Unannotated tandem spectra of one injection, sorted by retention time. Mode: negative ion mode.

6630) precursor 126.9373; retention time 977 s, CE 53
strong (>30%): 82.9466
medium (5-30%): 55.0207 66.0277 81.0927 91.9905

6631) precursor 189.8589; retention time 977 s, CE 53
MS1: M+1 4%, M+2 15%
strong (>30%): 61.9882 143.8663 161.8770
medium (5-30%): 52.9047 91.9929 168.1455

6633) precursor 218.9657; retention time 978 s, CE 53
strong (>30%): 68.9959 80.9007 91.9894 154.9486 207.1305

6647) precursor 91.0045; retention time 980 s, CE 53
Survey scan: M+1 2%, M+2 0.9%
strong (>30%): 51.9904 52.0719 54.9364 63.0333 69.9506 75.0256 75.9146 77.0797 80.0646 89.0292

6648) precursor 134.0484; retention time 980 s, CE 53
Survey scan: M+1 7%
strong (>30%): 107.0375 134.0488
medium (5-30%): 57.9690 65.0146 72.0168 91.9907 92.0261 110.8624

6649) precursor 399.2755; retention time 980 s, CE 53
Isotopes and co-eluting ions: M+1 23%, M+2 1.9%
strong (>30%): 77.0179 82.9916 91.9905 103.8775 103.9371 175.0848 315.1035

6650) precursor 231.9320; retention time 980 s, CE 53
strong (>30%): 99.9268
medium (5-30%): 65.2624 83.1223 91.9904 120.7897 143.9892

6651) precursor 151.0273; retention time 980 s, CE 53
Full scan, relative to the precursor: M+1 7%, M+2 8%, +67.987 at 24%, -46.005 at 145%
strong (>30%): 108.0215 151.0276
medium (5-30%): 65.9988 68.9774 91.9933

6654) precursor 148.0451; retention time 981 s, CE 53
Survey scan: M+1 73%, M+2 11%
strong (>30%): 57.5785 62.4863 65.2607 70.1017 72.0071 88.0306 105.7448 119.4929

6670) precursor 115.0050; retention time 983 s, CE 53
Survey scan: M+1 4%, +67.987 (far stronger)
strong (>30%): 55.3540 65.5342 69.6400 70.6330 71.0139 75.8133 96.2349 97.6346

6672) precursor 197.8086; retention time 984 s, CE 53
strong (>30%): 61.9883 91.9902 160.8433 162.8399 197.8093

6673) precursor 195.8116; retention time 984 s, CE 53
strong (>30%): 91.9901 160.8439
medium (5-30%): 53.6337 60.5628 66.6319 85.1595

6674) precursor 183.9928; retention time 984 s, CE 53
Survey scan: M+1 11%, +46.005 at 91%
strong (>30%): 68.9958 69.9993
medium (5-30%): 67.9873 73.0809 113.9904

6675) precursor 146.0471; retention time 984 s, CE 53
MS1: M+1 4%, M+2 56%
strong (>30%): 50.9136 61.9884 80.9224 110.9916 134.0689

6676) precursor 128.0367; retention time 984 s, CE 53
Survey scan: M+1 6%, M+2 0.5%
strong (>30%): 84.9437 91.9906 98.6695 110.9744
medium (5-30%): 55.1297 85.3395 115.2371

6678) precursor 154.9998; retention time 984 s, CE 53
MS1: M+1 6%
strong (>30%): 51.6641 55.0190 55.7536 61.5403 70.6111 73.9727 84.9460 86.4018

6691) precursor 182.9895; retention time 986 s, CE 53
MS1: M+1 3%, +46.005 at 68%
strong (>30%): 68.9959
medium (5-30%): 112.9872

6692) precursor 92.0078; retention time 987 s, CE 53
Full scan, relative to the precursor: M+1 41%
strong (>30%): 51.7204 56.5879 59.2890 71.9579 86.7040

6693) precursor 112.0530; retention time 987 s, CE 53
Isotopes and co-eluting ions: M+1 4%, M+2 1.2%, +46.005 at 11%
strong (>30%): 112.0531
weak (<5%): 91.9912 97.0302

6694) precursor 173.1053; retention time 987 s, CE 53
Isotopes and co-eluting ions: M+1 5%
strong (>30%): 131.0840
medium (5-30%): 154.9486 173.1056
weak (<5%): 55.9256 91.9916 141.9787

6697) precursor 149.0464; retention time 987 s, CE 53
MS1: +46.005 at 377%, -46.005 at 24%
strong (>30%): 59.0138 71.0249 108.8877 134.0249

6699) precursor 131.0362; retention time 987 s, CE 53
strong (>30%): 50.7400 53.8246 61.7092 62.0269 62.3158 90.0526 91.9935

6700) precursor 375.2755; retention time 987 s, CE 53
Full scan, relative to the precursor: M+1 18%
strong (>30%): 90.0320 91.9930 105.9717 168.8773 372.0681

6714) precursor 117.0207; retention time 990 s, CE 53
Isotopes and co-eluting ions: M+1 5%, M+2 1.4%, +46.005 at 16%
strong (>30%): 73.0298
medium (5-30%): 99.0101 117.0210
weak (<5%): 89.3084

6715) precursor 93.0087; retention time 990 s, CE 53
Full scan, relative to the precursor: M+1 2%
strong (>30%): 63.9598 63.9761 93.0106

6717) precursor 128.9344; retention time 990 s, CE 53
strong (>30%): 75.6482 84.9438 91.9910 101.6333 125.3227
medium (5-30%): 75.6439 89.7467

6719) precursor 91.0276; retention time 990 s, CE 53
strong (>30%): 51.2456 57.4008 58.7423 72.8368 81.5530

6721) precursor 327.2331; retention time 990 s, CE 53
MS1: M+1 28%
strong (>30%): 64.9962 199.7914 200.0623 209.1269 235.2782 257.9359

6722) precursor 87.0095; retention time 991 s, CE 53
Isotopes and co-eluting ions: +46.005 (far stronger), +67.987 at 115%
strong (>30%): 69.6145 71.0060 85.3379 87.0097

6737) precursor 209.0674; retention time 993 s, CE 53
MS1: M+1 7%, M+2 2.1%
strong (>30%): 52.6187 55.1846 57.0561 91.9893 93.2309 97.1706 130.8300

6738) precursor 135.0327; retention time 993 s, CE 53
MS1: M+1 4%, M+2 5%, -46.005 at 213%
strong (>30%): 65.0146 92.0262 135.0326
medium (5-30%): 66.0099 89.0253
weak (<5%): 75.0090 106.0297 122.1635 133.0170

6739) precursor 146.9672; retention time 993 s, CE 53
strong (>30%): 61.9884

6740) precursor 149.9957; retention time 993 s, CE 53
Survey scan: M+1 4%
strong (>30%): 56.1194 65.6485 75.5129 91.9883 91.9929 111.3877 126.9797

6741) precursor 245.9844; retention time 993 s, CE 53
strong (>30%): 61.9884
weak (<5%): 68.2061 72.4498 73.9027 149.3578

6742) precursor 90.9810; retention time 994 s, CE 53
strong (>30%): 61.6738 76.4080 84.4346

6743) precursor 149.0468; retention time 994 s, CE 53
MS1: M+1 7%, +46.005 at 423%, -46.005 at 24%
strong (>30%): 56.4310 58.3445 58.4737 58.5389 59.0139 64.3354 77.6535 91.9886 141.2522

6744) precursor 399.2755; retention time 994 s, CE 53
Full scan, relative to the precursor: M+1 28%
strong (>30%): 91.9924 194.1733
medium (5-30%): 58.8953 59.0193 65.9234 91.9872 164.9838 245.0851 304.2588 319.0017

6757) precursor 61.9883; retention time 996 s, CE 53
strong (>30%): 61.9884

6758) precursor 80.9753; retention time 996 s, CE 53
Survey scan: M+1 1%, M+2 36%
strong (>30%): 67.2329 69.6912

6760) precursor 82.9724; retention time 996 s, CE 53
strong (>30%): 53.0473 65.0109

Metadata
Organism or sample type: Mus musculus
MS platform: Thermo Q Exactive Orbitrap
Sample: material: duodenum intestinal content; treatment: vehicle (saline); time: 4 h after injection; treatment group: Vehicle; chromatography: HILIC; Merck SeQuant ZIC-HILIC (150 x 2.1 mm, 5 µm); sample source: Intestinal content
Study: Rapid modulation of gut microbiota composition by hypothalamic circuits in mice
